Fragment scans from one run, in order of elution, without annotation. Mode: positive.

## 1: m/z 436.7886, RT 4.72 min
(122.9588, 386)
(124.0838, 502)
(133.0887, 999)
(144.0808, 724)
(164.1236, 381)
(169.1063, 391)
(177.1170, 869)
(180.1037, 560)
(191.0794, 502)
(199.0877, 497)
(221.1406, 478)
(226.0480, 430)
(257.1417, 685)
(261.1451, 415)
(303.1042, 434)
(315.1798, 459)
(349.0271, 381)
(370.0567, 386)
(378.1067, 666)
(394.2115, 536)
(397.1652, 415)
(420.1472, 521)

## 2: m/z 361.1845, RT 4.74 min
(77.9955, 151)
(112.0504, 146)
(120.0868, 213)
(123.0846, 166)
(143.1229, 153)
(148.0767, 224)
(172.0217, 213)
(175.0881, 184)
(186.0708, 171)
(203.1284, 171)
(204.0684, 999)
(206.0684, 164)
(213.0983, 213)
(223.0547, 153)
(223.1022, 171)
(227.0625, 162)
(247.0743, 149)
(273.1491, 191)
(295.0864, 166)
(317.1974, 169)
(349.1389, 155)
(361.1867, 819)

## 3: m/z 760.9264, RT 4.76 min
(129.0721, 108)
(173.1011, 182)
(173.1312, 198)
(201.1295, 999)
(202.1373, 119)
(217.0908, 127)
(219.1416, 527)
(220.1399, 125)
(229.1256, 263)
(230.1301, 154)
(257.1314, 181)
(272.1696, 202)
(284.1479, 107)
(300.1738, 108)
(344.1615, 188)
(445.2057, 150)
(498.2363, 187)
(499.2391, 137)
(546.3005, 190)
(580.8203, 140)
(587.2792, 201)
(616.8457, 110)

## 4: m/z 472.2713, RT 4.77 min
(117.0964, 21)
(133.0891, 65)
(144.0801, 41)
(145.0208, 18)
(164.0740, 21)
(177.1171, 25)
(206.0627, 19)
(207.0613, 19)
(210.1220, 51)
(221.1432, 25)
(233.0817, 37)
(269.0797, 19)
(277.1053, 28)
(283.1850, 22)
(285.1377, 19)
(287.1619, 26)
(303.1703, 19)
(347.1722, 23)
(469.2595, 85)
(469.7631, 67)
(470.2603, 23)
(472.2720, 999)

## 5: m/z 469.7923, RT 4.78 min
(102.0700, 208)
(133.0898, 999)
(144.0824, 509)
(166.0973, 369)
(174.0802, 203)
(177.1178, 537)
(188.1121, 222)
(189.0484, 212)
(196.0919, 206)
(210.1206, 337)
(218.0977, 211)
(221.1442, 322)
(233.0815, 202)
(240.1177, 304)
(251.0845, 187)
(277.1046, 326)
(284.1552, 179)
(306.1552, 178)
(321.1320, 378)
(354.1833, 196)
(381.2182, 209)
(447.2473, 300)

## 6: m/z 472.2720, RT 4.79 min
(122.0679, 20)
(133.0905, 82)
(138.0395, 18)
(144.0832, 32)
(155.0794, 23)
(166.0964, 25)
(177.1179, 38)
(199.1001, 19)
(210.1164, 28)
(218.1038, 23)
(221.1468, 19)
(229.1579, 25)
(233.0774, 31)
(277.1071, 27)
(329.1353, 19)
(329.1603, 25)
(345.1865, 19)
(347.1849, 29)
(447.2524, 20)
(469.2640, 44)
(469.7632, 19)
(472.2714, 999)

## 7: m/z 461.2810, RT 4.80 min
(102.0732, 211)
(103.0583, 150)
(105.0738, 170)
(120.0862, 150)
(124.0866, 235)
(129.1052, 191)
(133.0897, 648)
(137.0650, 225)
(144.0817, 999)
(162.0979, 293)
(166.0960, 303)
(166.1162, 153)
(177.0549, 145)
(177.1195, 922)
(178.1162, 150)
(207.1195, 568)
(217.1077, 173)
(221.1446, 278)
(287.1566, 156)
(331.1813, 303)
(347.1705, 146)
(347.2008, 151)

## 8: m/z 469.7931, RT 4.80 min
(120.0848, 419)
(133.0914, 785)
(136.0842, 248)
(144.0804, 571)
(166.0948, 334)
(167.0782, 227)
(177.1176, 999)
(182.0962, 229)
(184.1156, 252)
(188.1071, 289)
(196.1088, 218)
(210.1172, 349)
(218.1053, 393)
(233.0724, 370)
(277.1007, 453)
(284.1417, 233)
(287.1548, 312)
(306.1599, 237)
(327.1436, 345)
(347.1815, 379)
(434.2110, 246)
(447.2557, 240)

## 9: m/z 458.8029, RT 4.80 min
(102.0740, 228)
(120.0881, 290)
(133.0912, 999)
(133.1190, 185)
(144.0824, 383)
(146.0932, 185)
(155.1060, 298)
(177.1167, 510)
(180.1561, 201)
(185.1700, 300)
(199.1863, 346)
(221.1463, 276)
(222.1502, 211)
(227.1734, 254)
(228.1842, 191)
(236.1264, 193)
(243.1295, 197)
(290.1628, 218)
(302.1280, 185)
(303.1496, 205)
(305.1711, 226)
(322.1732, 270)

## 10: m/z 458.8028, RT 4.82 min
(121.1277, 175)
(133.0905, 549)
(141.9792, 218)
(144.0831, 432)
(146.1030, 305)
(150.0606, 175)
(166.0964, 308)
(177.1175, 999)
(180.1068, 200)
(185.1716, 260)
(192.0923, 207)
(198.1144, 188)
(199.1871, 315)
(212.1170, 200)
(229.0981, 315)
(245.1007, 191)
(246.0570, 214)
(288.1601, 188)
(366.1653, 179)
(391.2107, 227)
(421.8128, 186)
(435.2399, 246)

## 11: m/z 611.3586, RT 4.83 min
(120.0872, 71)
(121.0883, 57)
(142.0889, 55)
(159.0980, 64)
(185.0999, 60)
(245.1443, 64)
(267.0815, 61)
(343.1755, 49)
(344.1847, 141)
(345.1369, 63)
(345.1925, 580)
(346.1952, 59)
(399.0698, 49)
(435.1688, 50)
(466.2495, 72)
(470.2805, 575)
(471.2837, 211)
(486.2780, 420)
(487.2818, 309)
(487.3439, 61)
(609.3480, 61)
(611.3652, 999)

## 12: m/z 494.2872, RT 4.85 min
(131.0749, 17)
(133.0916, 60)
(144.0815, 54)
(166.0964, 29)
(177.1169, 57)
(183.1157, 15)
(189.0543, 15)
(196.0898, 12)
(199.1014, 15)
(207.0629, 15)
(233.0783, 24)
(251.0891, 12)
(277.1019, 13)
(283.1009, 12)
(317.0988, 13)
(469.2650, 15)
(479.2549, 15)
(491.2772, 56)
(491.7852, 95)
(492.2832, 21)
(492.7725, 21)
(494.2872, 999)

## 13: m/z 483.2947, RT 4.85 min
(102.0711, 98)
(120.0857, 72)
(124.0861, 151)
(133.0910, 999)
(134.0942, 73)
(136.0812, 96)
(144.0820, 407)
(166.0950, 146)
(177.1178, 759)
(178.1206, 96)
(188.1092, 80)
(210.1186, 63)
(221.1440, 165)
(243.1253, 69)
(261.1402, 62)
(287.1568, 67)
(305.1661, 99)
(391.2072, 89)
(408.1750, 64)
(419.2462, 90)
(435.2303, 68)
(480.2675, 63)

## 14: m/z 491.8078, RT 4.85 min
(133.0916, 999)
(144.0822, 632)
(166.0962, 429)
(174.0794, 132)
(177.1175, 720)
(178.1214, 107)
(188.1067, 165)
(196.0905, 142)
(199.1057, 117)
(218.1074, 160)
(220.1055, 101)
(221.1442, 324)
(233.0770, 183)
(251.0875, 140)
(262.1284, 110)
(284.1454, 266)
(303.1737, 98)
(321.1303, 124)
(337.2054, 106)
(365.1705, 169)
(375.2141, 134)
(425.2386, 98)

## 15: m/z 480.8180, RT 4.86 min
(102.0713, 165)
(120.0839, 63)
(124.0845, 149)
(131.0733, 99)
(133.0906, 999)
(134.0933, 67)
(144.0819, 312)
(146.1010, 97)
(155.1051, 54)
(166.0947, 58)
(177.1174, 669)
(188.1102, 64)
(199.1333, 61)
(221.1452, 253)
(223.1114, 64)
(287.1562, 71)
(309.2053, 87)
(331.1800, 80)
(349.1934, 80)
(419.2393, 67)
(437.2557, 55)
(479.2605, 125)

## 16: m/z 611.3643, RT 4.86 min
(130.0683, 49)
(133.0907, 47)
(142.0945, 65)
(166.0916, 86)
(180.1097, 54)
(199.1566, 51)
(280.1753, 42)
(289.1652, 58)
(303.1431, 44)
(303.1754, 56)
(345.1923, 820)
(346.1952, 194)
(347.1999, 45)
(470.2807, 813)
(471.2816, 214)
(472.2935, 93)
(484.2539, 44)
(486.2757, 881)
(486.3500, 43)
(487.2803, 152)
(488.2793, 61)
(611.3631, 999)

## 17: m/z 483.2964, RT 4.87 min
(102.0728, 275)
(120.0854, 100)
(124.0842, 78)
(133.0918, 999)
(136.0827, 85)
(144.0829, 347)
(155.1046, 97)
(166.0938, 261)
(177.1194, 674)
(178.1239, 155)
(188.1128, 96)
(221.1465, 250)
(261.1412, 100)
(281.1082, 82)
(287.1602, 82)
(331.1873, 98)
(349.1400, 87)
(349.1914, 92)
(375.2090, 94)
(435.2383, 103)
(480.2636, 142)
(481.2672, 84)

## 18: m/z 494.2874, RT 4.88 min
(120.0894, 35)
(129.1029, 19)
(133.0903, 44)
(134.1016, 19)
(137.0546, 22)
(144.0817, 57)
(166.0967, 45)
(177.1182, 88)
(186.0822, 17)
(188.1569, 17)
(196.0896, 30)
(218.1019, 24)
(233.0713, 18)
(277.1025, 26)
(328.1764, 17)
(343.1755, 17)
(435.2299, 17)
(469.7771, 17)
(491.2768, 89)
(491.7809, 64)
(492.2896, 32)
(494.2865, 999)

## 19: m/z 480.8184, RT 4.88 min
(102.0734, 310)
(120.0848, 379)
(131.0781, 160)
(133.0916, 999)
(134.0932, 166)
(144.0795, 395)
(166.0930, 180)
(167.1019, 134)
(173.1309, 165)
(175.1073, 145)
(177.1171, 856)
(180.1071, 200)
(181.1057, 175)
(188.1143, 146)
(199.0979, 300)
(221.1479, 268)
(233.1753, 187)
(261.1683, 152)
(391.1986, 131)
(402.3678, 149)
(463.2571, 146)
(464.2757, 130)

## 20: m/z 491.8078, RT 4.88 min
(120.0845, 243)
(133.0912, 999)
(134.0921, 256)
(144.0802, 308)
(166.0965, 357)
(174.0776, 210)
(177.1185, 340)
(187.1516, 171)
(188.1100, 172)
(199.0978, 169)
(207.0639, 190)
(219.1164, 168)
(221.1423, 248)
(233.0788, 250)
(240.1227, 177)
(251.0871, 212)
(277.1105, 237)
(309.2057, 194)
(328.1678, 186)
(331.1799, 253)
(343.0826, 168)
(469.2688, 280)

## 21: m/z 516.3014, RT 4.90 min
(118.0718, 23)
(133.0924, 66)
(136.0797, 17)
(144.0816, 77)
(166.0965, 47)
(177.1168, 96)
(183.0903, 19)
(188.1080, 25)
(226.1193, 19)
(229.1666, 22)
(255.1558, 22)
(287.1516, 21)
(296.1558, 22)
(391.2122, 27)
(420.2142, 18)
(455.2047, 17)
(467.2326, 20)
(494.0549, 19)
(513.2889, 56)
(513.7940, 26)
(514.2952, 30)
(516.3011, 999)

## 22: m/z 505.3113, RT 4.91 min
(102.0712, 82)
(116.0758, 71)
(117.0954, 71)
(133.0917, 999)
(135.1086, 72)
(144.0826, 379)
(146.1015, 133)
(149.0626, 77)
(166.0974, 138)
(177.1190, 669)
(188.1100, 110)
(199.0982, 71)
(210.1227, 74)
(221.1471, 160)
(265.1732, 71)
(287.1585, 76)
(331.1875, 80)
(366.2097, 71)
(375.2109, 107)
(394.2179, 84)
(419.2431, 76)
(505.3184, 97)

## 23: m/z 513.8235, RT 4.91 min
(124.0869, 151)
(131.0763, 105)
(133.0913, 999)
(144.0821, 496)
(146.0997, 96)
(159.1208, 100)
(166.0956, 582)
(175.1026, 97)
(177.1187, 532)
(188.1089, 132)
(196.0908, 104)
(218.1039, 104)
(221.1461, 358)
(233.0785, 162)
(240.1228, 109)
(241.1239, 97)
(265.1750, 105)
(277.1084, 114)
(306.1649, 100)
(309.2003, 134)
(347.1804, 193)
(491.2798, 149)

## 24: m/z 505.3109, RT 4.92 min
(102.0727, 199)
(117.0961, 52)
(124.0846, 171)
(131.0752, 93)
(133.0916, 999)
(134.0957, 92)
(144.0820, 413)
(155.1051, 101)
(166.0971, 169)
(175.1031, 84)
(177.1188, 795)
(178.1197, 47)
(188.1132, 48)
(221.1465, 220)
(287.1548, 65)
(331.1870, 91)
(347.1789, 55)
(349.1912, 61)
(375.2121, 60)
(391.2091, 61)
(435.2357, 46)
(479.2639, 85)

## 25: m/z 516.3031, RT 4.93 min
(133.0906, 40)
(144.0821, 36)
(145.0882, 7)
(166.0961, 15)
(177.1194, 39)
(178.1203, 8)
(180.1057, 7)
(188.1086, 7)
(196.0989, 7)
(207.0615, 6)
(221.1470, 22)
(232.1331, 7)
(240.1192, 11)
(251.0877, 9)
(391.2086, 8)
(453.2177, 7)
(507.2928, 6)
(513.2952, 36)
(513.7947, 40)
(514.2960, 13)
(514.7995, 9)
(516.3030, 999)

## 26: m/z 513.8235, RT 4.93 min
(102.0703, 123)
(133.0912, 999)
(144.0825, 811)
(146.1002, 154)
(155.1049, 112)
(166.0949, 359)
(177.1185, 675)
(178.1233, 102)
(188.1091, 101)
(196.0939, 153)
(207.0564, 101)
(218.1035, 237)
(221.1458, 327)
(233.0771, 198)
(240.1213, 153)
(262.1327, 115)
(277.1056, 130)
(347.1757, 102)
(349.1937, 115)
(350.1902, 112)
(391.2066, 159)
(491.2785, 138)

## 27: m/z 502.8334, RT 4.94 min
(89.0649, 62)
(102.0723, 230)
(113.0621, 50)
(124.0856, 102)
(131.0768, 54)
(133.0916, 999)
(134.0947, 54)
(144.0821, 238)
(155.1023, 98)
(166.0971, 124)
(175.1016, 86)
(177.1188, 640)
(188.1089, 75)
(221.1454, 208)
(309.2006, 81)
(331.1851, 98)
(347.1740, 52)
(419.2429, 77)
(435.2373, 64)
(463.2652, 94)
(479.2648, 50)
(501.2737, 63)

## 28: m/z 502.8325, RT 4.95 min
(102.0736, 153)
(124.0873, 71)
(131.0746, 102)
(133.0921, 999)
(144.0817, 277)
(155.1049, 106)
(157.0958, 67)
(166.0938, 96)
(175.1032, 67)
(177.1187, 546)
(178.1192, 123)
(188.1073, 93)
(191.0737, 74)
(199.1027, 71)
(221.1459, 165)
(265.1801, 68)
(309.2017, 89)
(391.2164, 75)
(419.2335, 67)
(438.2528, 64)
(479.2648, 73)
(501.2820, 70)

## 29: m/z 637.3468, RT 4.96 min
(271.1520, 20)
(343.1769, 412)
(344.1855, 999)
(345.1887, 224)
(346.1948, 37)
(468.2628, 35)
(469.2726, 210)
(470.2758, 85)
(471.2772, 21)
(512.2562, 107)
(513.2573, 52)
(637.3454, 329)

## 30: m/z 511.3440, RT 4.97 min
(102.0716, 278)
(120.0871, 326)
(124.0867, 309)
(133.0907, 999)
(144.0816, 320)
(164.0743, 205)
(166.0964, 441)
(177.1200, 819)
(183.0874, 311)
(201.1312, 249)
(217.1378, 207)
(218.1059, 222)
(221.1418, 447)
(226.1637, 230)
(233.0755, 219)
(240.1129, 376)
(262.1329, 272)
(295.1176, 226)
(381.1000, 236)
(412.3318, 207)
(491.2808, 297)
(509.2415, 238)

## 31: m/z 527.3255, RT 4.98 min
(102.0727, 138)
(124.0843, 141)
(131.0745, 85)
(133.0909, 999)
(134.0950, 121)
(144.0825, 575)
(146.1004, 84)
(155.1051, 86)
(166.0961, 351)
(177.1187, 814)
(178.1227, 98)
(188.1092, 55)
(199.0995, 108)
(221.1458, 263)
(222.1515, 50)
(229.1633, 89)
(287.1544, 73)
(331.1775, 69)
(391.2115, 59)
(435.2298, 74)
(479.2678, 69)
(481.2704, 51)

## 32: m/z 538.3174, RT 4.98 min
(133.0915, 49)
(134.0919, 9)
(144.0837, 39)
(166.0963, 24)
(177.1189, 34)
(178.1220, 6)
(188.1095, 11)
(221.1454, 9)
(233.0814, 6)
(479.2687, 6)
(523.2901, 6)
(525.3046, 5)
(535.3103, 36)
(535.8083, 43)
(536.3071, 11)
(538.3174, 999)

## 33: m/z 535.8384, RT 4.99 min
(102.0702, 63)
(133.0914, 999)
(134.0947, 71)
(144.0827, 504)
(146.1013, 53)
(155.1053, 67)
(166.0965, 379)
(175.1036, 104)
(177.1189, 618)
(188.1101, 133)
(196.0903, 71)
(210.1258, 93)
(218.1077, 79)
(221.1471, 176)
(233.0800, 73)
(240.1181, 54)
(265.1761, 103)
(305.1685, 56)
(375.2129, 71)
(435.2313, 94)
(479.2607, 53)
(513.2945, 89)

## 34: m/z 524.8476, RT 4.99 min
(102.0728, 149)
(111.0796, 47)
(124.0859, 124)
(133.0915, 999)
(134.0937, 69)
(144.0829, 355)
(146.0985, 91)
(155.1070, 134)
(166.0959, 212)
(175.1044, 59)
(177.1187, 807)
(178.1200, 60)
(188.1093, 68)
(199.1028, 51)
(221.1462, 192)
(229.1633, 54)
(283.1861, 56)
(391.2068, 47)
(419.2453, 46)
(435.2421, 53)
(479.2622, 49)
(523.2917, 84)

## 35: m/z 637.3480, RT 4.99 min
(58.9374, 42)
(120.0862, 60)
(126.0943, 44)
(166.0601, 56)
(217.1423, 42)
(229.1650, 51)
(265.1352, 43)
(269.0857, 49)
(277.1241, 46)
(321.1376, 51)
(341.1018, 45)
(343.1768, 526)
(344.1836, 999)
(345.1869, 220)
(346.1879, 70)
(433.2075, 49)
(469.2730, 259)
(470.2871, 55)
(494.2426, 42)
(512.2584, 153)
(513.2626, 88)
(637.3436, 250)

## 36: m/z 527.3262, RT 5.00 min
(102.0730, 133)
(117.0932, 53)
(124.0865, 114)
(131.0752, 62)
(133.0912, 999)
(134.0951, 74)
(144.0818, 401)
(146.0997, 75)
(166.0959, 271)
(175.1051, 80)
(177.1184, 698)
(188.1112, 91)
(199.1013, 65)
(221.1477, 179)
(265.1749, 84)
(287.1584, 61)
(391.2079, 61)
(435.2338, 58)
(463.2646, 62)
(507.2991, 53)
(523.2822, 89)
(525.3073, 61)

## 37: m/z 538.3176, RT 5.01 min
(117.0978, 5)
(133.0919, 64)
(134.0969, 5)
(144.0828, 49)
(166.0947, 25)
(177.1191, 44)
(188.1073, 14)
(210.1255, 7)
(221.1442, 18)
(233.0773, 9)
(265.1718, 6)
(277.1062, 9)
(375.2111, 11)
(435.2165, 5)
(513.2939, 7)
(514.2925, 6)
(535.3088, 41)
(535.8090, 41)
(536.3100, 17)
(536.8152, 7)
(538.3173, 999)

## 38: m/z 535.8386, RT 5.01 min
(122.0694, 95)
(133.0913, 999)
(134.0949, 105)
(135.1051, 94)
(144.0826, 639)
(145.0834, 88)
(155.1039, 93)
(166.0962, 459)
(175.1005, 136)
(177.1189, 806)
(188.1105, 227)
(196.0949, 96)
(221.1453, 226)
(243.1302, 96)
(251.0885, 90)
(262.1325, 122)
(277.1042, 175)
(284.1507, 89)
(391.2066, 93)
(435.2364, 130)
(479.2664, 92)
(513.2917, 122)

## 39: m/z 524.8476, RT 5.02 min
(102.0730, 110)
(117.0938, 58)
(124.0855, 110)
(131.0749, 84)
(133.0911, 999)
(134.0936, 108)
(144.0818, 301)
(155.1053, 119)
(166.0962, 181)
(168.1120, 86)
(175.1064, 143)
(177.1186, 782)
(178.1194, 120)
(199.1029, 81)
(217.1081, 57)
(219.1322, 78)
(221.1458, 224)
(287.1571, 69)
(331.1838, 95)
(393.2369, 60)
(437.2493, 64)
(523.2922, 102)

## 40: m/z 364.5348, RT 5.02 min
(100.9953, 298)
(136.0831, 200)
(139.0544, 453)
(145.0218, 678)
(152.0643, 249)
(160.0538, 228)
(163.0349, 419)
(174.0777, 334)
(189.0524, 766)
(196.0941, 388)
(205.0243, 269)
(207.0620, 466)
(207.0981, 206)
(218.1048, 361)
(233.0808, 999)
(240.1202, 439)
(251.0891, 621)
(262.1363, 208)
(277.1062, 704)
(279.1182, 204)
(284.1459, 244)
(321.1340, 477)

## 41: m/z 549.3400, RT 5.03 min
(117.0960, 143)
(133.0916, 999)
(134.0934, 127)
(136.0793, 127)
(144.0829, 677)
(146.0996, 160)
(155.1041, 102)
(156.1027, 78)
(159.1024, 104)
(166.0958, 337)
(177.1178, 933)
(178.1228, 143)
(188.1112, 268)
(221.1466, 282)
(251.0831, 88)
(265.1747, 92)
(288.1643, 110)
(331.1781, 90)
(347.1796, 131)
(375.2200, 108)
(391.2064, 84)
(419.2378, 87)

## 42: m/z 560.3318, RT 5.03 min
(133.0914, 55)
(143.1253, 7)
(144.0829, 63)
(166.0952, 47)
(177.1172, 62)
(188.1088, 13)
(221.1450, 16)
(232.1391, 13)
(233.0747, 8)
(240.1161, 7)
(377.1292, 8)
(391.2060, 7)
(419.2453, 7)
(437.2499, 7)
(557.3246, 38)
(557.8265, 53)
(558.3320, 16)
(558.8312, 11)
(560.3320, 999)

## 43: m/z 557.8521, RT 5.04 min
(102.0739, 97)
(124.0877, 106)
(133.0918, 999)
(144.0823, 711)
(155.1061, 101)
(166.0969, 513)
(177.1189, 919)
(178.1214, 88)
(188.1112, 252)
(210.1261, 173)
(221.1465, 257)
(233.0809, 101)
(243.1333, 99)
(262.1331, 89)
(347.1792, 114)
(437.2532, 87)
(479.2753, 81)
(507.2975, 80)
(525.3074, 87)
(535.3032, 171)

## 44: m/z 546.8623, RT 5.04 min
(102.0719, 181)
(122.0696, 62)
(124.0864, 78)
(131.0765, 59)
(133.0918, 999)
(134.0957, 70)
(144.0824, 482)
(146.0974, 78)
(155.1054, 128)
(166.0965, 231)
(177.1191, 783)
(178.1217, 51)
(188.1104, 67)
(199.1013, 60)
(199.1319, 49)
(221.1468, 214)
(265.1715, 102)
(349.1961, 53)
(391.2107, 54)
(435.2363, 95)
(463.2718, 81)
(545.3095, 60)

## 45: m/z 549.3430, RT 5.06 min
(102.0729, 133)
(124.0870, 90)
(131.0765, 59)
(133.0925, 999)
(134.0953, 70)
(144.0834, 549)
(146.1008, 61)
(155.1055, 105)
(166.0974, 236)
(175.1030, 41)
(177.1201, 701)
(178.1235, 49)
(188.1106, 97)
(199.1028, 39)
(221.1473, 187)
(265.1750, 76)
(287.1578, 40)
(331.1876, 42)
(393.2256, 52)
(419.2422, 44)
(463.2692, 44)
(507.2975, 40)

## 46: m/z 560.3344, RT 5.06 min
(133.0919, 47)
(144.0840, 38)
(166.0974, 23)
(177.1202, 43)
(188.1110, 12)
(221.1477, 11)
(265.1731, 5)
(557.3250, 24)
(557.8256, 37)
(558.3318, 8)
(558.8250, 6)
(560.3347, 999)

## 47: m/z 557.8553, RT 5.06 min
(133.0918, 999)
(144.0835, 600)
(166.0969, 500)
(175.1047, 87)
(177.1200, 879)
(178.1253, 106)
(188.1116, 172)
(196.0942, 88)
(210.1246, 100)
(218.1085, 69)
(221.1475, 351)
(233.0789, 147)
(240.1224, 142)
(265.1757, 108)
(309.2014, 61)
(331.1861, 99)
(419.2417, 85)
(435.2403, 65)
(479.2700, 89)
(507.2926, 61)
(523.2941, 69)
(535.3126, 120)

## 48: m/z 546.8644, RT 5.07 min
(102.0728, 304)
(117.0964, 48)
(124.0862, 162)
(131.0767, 59)
(133.0922, 999)
(134.0954, 98)
(144.0828, 371)
(146.0990, 103)
(155.1061, 92)
(166.0970, 230)
(168.1112, 66)
(177.1200, 885)
(188.1087, 61)
(221.1474, 259)
(222.1526, 50)
(265.1759, 60)
(375.2166, 48)
(391.2112, 53)
(463.2682, 55)
(479.2615, 68)
(523.2944, 76)
(545.3146, 81)

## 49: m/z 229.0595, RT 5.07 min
(115.0595, 37)
(117.0734, 22)
(127.0616, 69)
(128.0681, 372)
(129.0749, 153)
(130.0775, 23)
(131.0546, 124)
(139.0607, 155)
(145.0723, 58)
(155.0662, 105)
(157.0719, 999)
(158.0748, 152)
(167.0565, 29)
(168.0649, 70)
(173.0669, 76)
(183.0531, 30)
(184.0593, 133)
(185.0676, 306)
(186.0727, 57)
(195.0612, 65)
(201.0655, 23)
(229.0586, 247)

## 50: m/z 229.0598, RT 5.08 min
(103.0596, 44)
(115.0589, 58)
(117.0770, 30)
(127.0609, 95)
(128.0687, 503)
(129.0752, 283)
(131.0552, 126)
(139.0609, 158)
(145.0721, 76)
(155.0666, 129)
(157.0720, 999)
(158.0742, 114)
(167.0583, 36)
(168.0643, 78)
(173.0662, 76)
(183.0517, 27)
(184.0596, 157)
(185.0675, 370)
(186.0710, 76)
(195.0632, 52)
(200.0552, 37)
(229.0596, 234)

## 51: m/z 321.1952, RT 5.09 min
(93.0622, 31)
(108.0868, 790)
(109.0906, 35)
(126.0969, 231)
(134.1021, 116)
(136.0825, 630)
(137.0851, 73)
(150.0981, 999)
(151.1017, 86)
(168.1095, 697)
(169.1131, 73)
(178.0941, 437)
(179.0972, 29)
(196.1046, 243)
(197.1070, 57)
(233.1754, 99)
(261.1700, 90)
(262.1770, 42)
(275.1862, 147)
(276.1885, 31)
(285.1702, 32)
(303.1824, 36)

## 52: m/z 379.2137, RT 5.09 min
(100.9963, 243)
(120.0528, 221)
(133.0903, 265)
(145.0250, 401)
(152.0645, 257)
(160.0508, 217)
(161.0699, 236)
(163.0340, 671)
(174.0826, 297)
(189.0519, 826)
(196.0941, 425)
(207.0637, 805)
(218.1129, 248)
(233.0809, 812)
(234.0838, 257)
(240.1230, 289)
(251.0909, 482)
(271.1379, 206)
(277.1094, 999)
(278.1151, 257)
(321.1362, 279)
(379.2088, 851)

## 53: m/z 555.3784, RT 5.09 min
(102.0717, 91)
(124.0860, 76)
(133.0919, 999)
(134.0954, 111)
(144.0837, 474)
(155.1028, 89)
(166.0982, 294)
(175.1052, 94)
(177.1205, 556)
(178.1205, 72)
(188.1122, 122)
(189.0552, 82)
(199.1306, 123)
(215.1492, 129)
(221.1484, 216)
(229.1642, 82)
(240.1192, 150)
(262.1384, 71)
(265.1773, 104)
(479.2690, 126)
(535.8055, 86)
(552.8416, 74)

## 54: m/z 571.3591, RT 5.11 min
(102.0728, 111)
(124.0868, 74)
(131.0763, 40)
(133.0928, 999)
(134.0968, 70)
(144.0838, 487)
(146.0999, 51)
(155.1066, 101)
(166.0976, 292)
(175.1039, 57)
(177.1202, 681)
(178.1230, 91)
(188.1116, 112)
(221.1489, 215)
(222.1523, 43)
(265.1758, 38)
(287.1595, 41)
(347.1847, 40)
(375.2152, 43)
(435.2400, 52)
(479.2675, 40)
(523.2968, 41)

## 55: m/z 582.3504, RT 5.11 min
(133.0924, 43)
(144.0844, 36)
(166.0981, 23)
(177.1204, 35)
(188.1112, 9)
(210.1266, 6)
(221.1487, 12)
(579.3402, 30)
(579.8426, 28)
(580.3452, 14)
(580.8467, 6)
(582.3516, 999)

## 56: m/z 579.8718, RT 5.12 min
(102.0723, 72)
(124.0867, 62)
(133.0928, 999)
(134.0957, 104)
(144.0837, 757)
(166.0980, 476)
(175.1035, 79)
(177.1203, 767)
(178.1240, 79)
(188.1113, 275)
(199.1022, 61)
(210.1255, 102)
(221.1483, 266)
(240.1204, 81)
(265.1751, 83)
(287.1583, 68)
(303.1518, 58)
(309.2045, 66)
(331.1901, 57)
(391.2128, 53)
(523.2935, 59)
(551.3248, 75)

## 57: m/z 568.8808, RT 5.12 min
(102.0731, 218)
(122.0706, 36)
(124.0873, 134)
(131.0766, 64)
(133.0929, 999)
(134.0959, 65)
(144.0842, 394)
(146.1009, 50)
(155.1066, 121)
(166.0976, 180)
(175.1041, 68)
(177.1205, 699)
(178.1240, 69)
(188.1112, 88)
(199.1335, 39)
(221.1486, 208)
(265.1783, 58)
(349.1995, 39)
(375.2146, 38)
(435.2415, 47)
(479.2665, 41)
(567.3266, 52)

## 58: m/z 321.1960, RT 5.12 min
(106.0699, 45)
(108.0869, 598)
(109.0930, 83)
(122.1005, 45)
(126.0977, 140)
(134.1043, 111)
(135.1052, 47)
(136.0819, 689)
(137.0857, 91)
(148.0812, 66)
(150.0986, 999)
(151.1027, 97)
(168.1088, 672)
(169.1127, 157)
(178.0947, 337)
(183.0950, 42)
(196.1062, 223)
(229.0542, 46)
(233.1745, 117)
(256.1037, 39)
(261.1697, 104)
(275.1870, 167)

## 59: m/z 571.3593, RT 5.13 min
(102.0734, 139)
(124.0869, 79)
(131.0774, 58)
(133.0928, 999)
(134.0958, 79)
(144.0836, 459)
(146.0993, 72)
(155.1064, 75)
(166.0974, 254)
(175.1040, 109)
(177.1206, 641)
(178.1236, 78)
(188.1123, 82)
(199.1026, 48)
(221.1475, 199)
(265.1759, 43)
(331.1871, 47)
(393.2300, 40)
(435.2420, 49)
(437.2548, 58)
(523.2955, 41)
(569.3380, 54)

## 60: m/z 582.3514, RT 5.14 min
(102.0733, 11)
(124.0860, 5)
(133.0931, 59)
(134.0959, 9)
(144.0839, 48)
(166.0974, 33)
(177.1202, 47)
(178.1227, 8)
(188.1114, 14)
(221.1489, 20)
(287.1595, 8)
(375.2181, 5)
(435.2418, 7)
(523.2950, 5)
(567.3165, 6)
(579.3418, 28)
(579.8430, 34)
(580.3428, 18)
(582.3513, 999)

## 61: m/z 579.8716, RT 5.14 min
(102.0731, 133)
(124.0870, 95)
(131.0767, 87)
(133.0922, 999)
(134.0967, 67)
(144.0845, 440)
(145.0845, 50)
(146.1006, 58)
(155.1082, 101)
(166.0982, 335)
(175.1032, 65)
(177.1205, 742)
(178.1226, 65)
(188.1115, 216)
(210.1254, 58)
(221.1485, 155)
(243.1313, 77)
(265.1765, 51)
(375.2165, 67)
(419.2416, 48)
(463.2733, 56)
(557.3287, 58)

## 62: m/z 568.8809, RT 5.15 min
(102.0730, 169)
(122.0718, 38)
(124.0866, 99)
(133.0931, 999)
(134.0967, 68)
(144.0837, 356)
(146.1014, 74)
(155.1063, 103)
(166.0973, 204)
(175.1047, 45)
(177.1202, 515)
(178.1231, 64)
(188.1096, 80)
(199.1037, 36)
(210.1234, 39)
(221.1491, 168)
(222.1505, 38)
(243.1293, 42)
(287.1617, 38)
(435.2396, 40)
(525.3097, 38)
(567.3231, 39)

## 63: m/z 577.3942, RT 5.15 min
(102.0724, 101)
(122.0709, 79)
(124.0846, 90)
(131.0770, 120)
(133.0928, 999)
(134.0958, 118)
(144.0841, 711)
(155.1053, 130)
(166.0973, 545)
(177.1196, 640)
(178.1219, 89)
(188.1112, 225)
(210.1278, 85)
(218.1107, 114)
(221.1482, 267)
(243.1308, 88)
(265.1778, 77)
(277.1098, 114)
(331.1849, 82)
(375.2176, 63)
(567.3207, 113)
(569.3384, 68)

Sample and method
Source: Homo sapiens
Acquired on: maXis
Study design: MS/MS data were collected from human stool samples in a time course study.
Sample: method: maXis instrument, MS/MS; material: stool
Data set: Human Stool Study from Human Stool
Tags: Human, Time Course, Stool
Repository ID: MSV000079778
